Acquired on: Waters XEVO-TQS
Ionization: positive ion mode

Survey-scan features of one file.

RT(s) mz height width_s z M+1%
272 326.626 8.0e6 22 - -
278 123.939 1.9e7 155 - -
278 165.170 1.8e7 180 - -
278 164.850 1.7e7 184 - -
282 165.298 1.5e7 180 - -
288 516.554 7.3e6 41 - -
294 457.727 8.6e6 47 - -
294 584.085 8.6e6 130 - -
301 606.424 7.2e6 41 - -
304 164.593 1.1e7 218 - -
307 584.789 7.7e6 76 - -
310 123.619 1.1e7 171 - -
310 562.193 8.7e6 171 - -
310 540.686 7.9e6 73 - -
326 562.129 7.4e6 92 - -
329 489.669 7.7e6 92 - -
332 474.178 7.2e6 104 - -
335 622.746 7.8e6 38 - -
335 564.178 7.6e6 25 - -
339 518.410 9.9e6 158 - -
339 606.424 8.0e6 114 - -
339 539.854 7.2e6 22 - -
342 752.426 7.3e6 108 - -
345 562.578 7.9e6 82 - -
348 750.378 7.2e6 82 - -
351 562.449 8.9e6 241 - -
351 474.434 8.2e6 35 - -
351 628.315 7.6e6 22 - -
354 798.639 7.6e6 186 - -
358 457.727 9.4e6 51 - -
361 606.296 8.0e6 132 - -
364 584.597 9.1e6 180 - -
364 496.198 7.5e6 111 - -
367 496.326 8.4e6 41 - -
367 628.571 8.0e6 44 - -
367 326.498 7.7e6 92 - -
367 490.629 7.5e6 288 - -
367 628.507 7.5e6 28 - -
370 534.733 8.5e6 199 - -
370 240.522 7.6e6 66 - -
373 606.488 8.7e6 85 - -
380 326.241 8.1e6 38 - -
383 518.538 7.9e6 133 - -
383 606.360 7.3e6 101 - -
386 518.346 9.2e6 301 - -
386 665.696 8.8e6 275 - -
386 326.113 7.2e6 98 - -
389 474.306 7.6e6 89 - -
389 540.686 7.2e6 82 - -
395 584.725 7.6e6 28 - -
402 606.232 7.7e6 231 - -
402 496.262 7.6e6 41 - -
405 621.658 1.0e7 282 - -
405 446.525 9.0e6 272 - -
405 562.513 7.6e6 133 - -
408 562.386 8.9e6 168 - -
408 666.912 7.5e6 66 - -
418 518.282 1.0e7 171 - -
418 518.218 7.7e6 151 - -
421 534.669 8.9e6 269 - -
421 797.807 8.3e6 164 - -
424 608.216 7.7e6 196 - -
424 540.494 7.5e6 193 - -
427 754.602 9.0e6 203 - -
427 711.206 7.8e6 310 - -
427 540.174 7.8e6 199 - -
430 608.088 7.8e6 187 - -
433 564.242 7.3e6 177 - -
437 518.154 7.6e6 51 - -
440 564.306 7.7e6 184 - -
443 622.746 8.7e6 209 - -
443 623.067 7.8e6 84 - -
443 622.938 7.3e6 65 - -
446 520.267 7.7e6 25 - -
446 666.784 7.4e6 91 - -
449 608.152 8.3e6 139 - -
449 535.309 7.6e6 37 - -
449 622.875 7.3e6 51 - -
452 753.834 1.0e7 582 - -
452 578.708 9.6e6 301 - -
452 652.126 7.7e6 60 - -
456 753.770 9.2e6 310 - -
456 563.986 7.4e6 149 - -
459 666.656 1.1e7 313 - -
459 622.682 9.1e6 266 - -
459 474.306 7.5e6 62 - -
459 608.024 7.3e6 190 - -
462 347.879 7.7e7 9 - -
462 348.199 7.2e7 9 - -
462 347.751 7.0e7 9 - -
462 348.263 6.7e7 9 - -
462 347.623 6.0e7 9 - -
462 347.559 4.5e7 9 - -
462 348.391 3.3e7 9 - -
462 149.996 2.4e7 155 - -
462 348.455 1.9e7 9 - -
462 348.519 1.5e7 21 - -
465 753.898 1.2e7 535 - -
468 577.684 1.2e7 484 - -
468 490.565 1.1e7 642 - -
